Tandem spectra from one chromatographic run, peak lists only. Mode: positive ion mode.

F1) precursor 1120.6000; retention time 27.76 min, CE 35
[323.911,439];[362.653,986];[665.949,1000]

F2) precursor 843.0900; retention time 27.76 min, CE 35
[464.498,70];[579.350,943];[656.630,210];[710.465,174];[736.040,532];[752.372,373];[756.801,85];[801.996,110]
[808.667,103];[809.375,92];[824.676,1000]

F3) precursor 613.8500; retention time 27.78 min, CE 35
[437.988,89];[464.074,97];[513.461,80];[559.409,206];[595.099,269];[596.227,182];[602.085,1000]

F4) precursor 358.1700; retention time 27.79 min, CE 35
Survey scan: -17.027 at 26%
[197.118,14];[275.099,93];[287.212,11];[305.164,34];[323.240,199];[341.264,1000];[342.149,14];[349.665,40]

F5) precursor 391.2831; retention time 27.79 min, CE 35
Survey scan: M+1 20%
[148.925,175];[159.012,77];[166.907,316];[228.287,108];[260.883,72];[261.862,36];[273.220,176];[324.132,217]
[332.819,115];[340.940,454];[347.044,118];[363.732,187];[374.230,351];[378.384,1000];[382.694,271];[384.655,200]

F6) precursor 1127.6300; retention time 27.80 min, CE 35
[998.854,1000]

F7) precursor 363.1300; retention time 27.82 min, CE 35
[216.194,94];[245.269,41];[263.182,1000];[265.171,17];[289.878,18];[327.166,29];[335.208,11];[344.063,100]
[345.202,121]

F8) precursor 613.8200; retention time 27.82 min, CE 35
[272.090,241];[395.316,159];[416.367,132];[426.314,422];[470.377,152];[471.197,96];[513.214,120];[515.196,292]
[520.699,379];[548.126,195];[551.874,95];[552.912,104];[558.228,490];[559.364,353];[560.139,234];[567.228,107]
[569.766,277];[577.072,177];[578.169,684];[581.677,361];[582.303,338];[587.329,768];[594.225,80];[595.230,255]
[596.318,1000];[600.177,416];[603.186,458];[604.124,620]

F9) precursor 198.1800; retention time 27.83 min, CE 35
[79.042,35];[80.955,68];[82.998,327];[86.030,53];[90.946,26];[93.035,92];[94.897,28];[96.984,355]
[98.861,17];[99.928,129];[106.979,143];[108.946,64];[110.867,98];[113.074,34];[114.087,102];[123.991,203]
[125.106,75];[126.165,20];[134.919,53];[136.833,14];[150.132,68];[152.087,83];[157.005,171];[158.094,17]
[163.105,169];[166.002,45];[179.966,1000];[188.965,177]

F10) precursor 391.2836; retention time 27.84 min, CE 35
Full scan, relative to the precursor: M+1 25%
[148.977,1000];[150.085,879];[166.992,396];[226.819,192];[230.231,147];[259.950,317];[261.766,364];[279.011,903]
[279.960,913];[307.835,145];[329.837,430];[332.041,374];[333.353,260];[338.726,254];[341.021,184];[346.916,814]
[347.773,582];[350.770,319];[352.028,256];[353.016,440];[361.322,196];[374.174,691];[375.411,206];[377.029,336]
[380.946,687];[384.201,572];[384.979,378];[385.866,252]

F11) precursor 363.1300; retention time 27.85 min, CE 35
[216.180,234];[229.192,19];[245.239,22];[246.893,14];[263.129,1000];[264.096,71];[290.343,31];[291.921,20]
[300.724,40];[306.383,53];[315.016,14];[331.211,33];[334.962,26];[345.174,472];[346.043,95];[351.995,14]

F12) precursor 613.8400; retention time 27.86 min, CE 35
[260.797,221];[378.011,278];[434.403,127];[451.219,385];[458.858,116];[462.442,383];[469.740,204];[486.687,106]
[488.420,181];[494.174,146];[506.105,411];[515.404,273];[520.505,172];[532.189,156];[532.827,423];[549.445,74]
[554.325,278];[559.104,241];[564.866,120];[566.689,224];[569.692,750];[586.143,568];[593.363,1000];[594.858,256]
[595.604,286];[596.382,94];[600.441,280];[606.373,473]

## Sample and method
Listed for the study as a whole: food metagenome, blank sample
Acquired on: LTQ-FT (Thermo Fisher Scientific)
Sample: food: Bread; organism: food metagenome
Study: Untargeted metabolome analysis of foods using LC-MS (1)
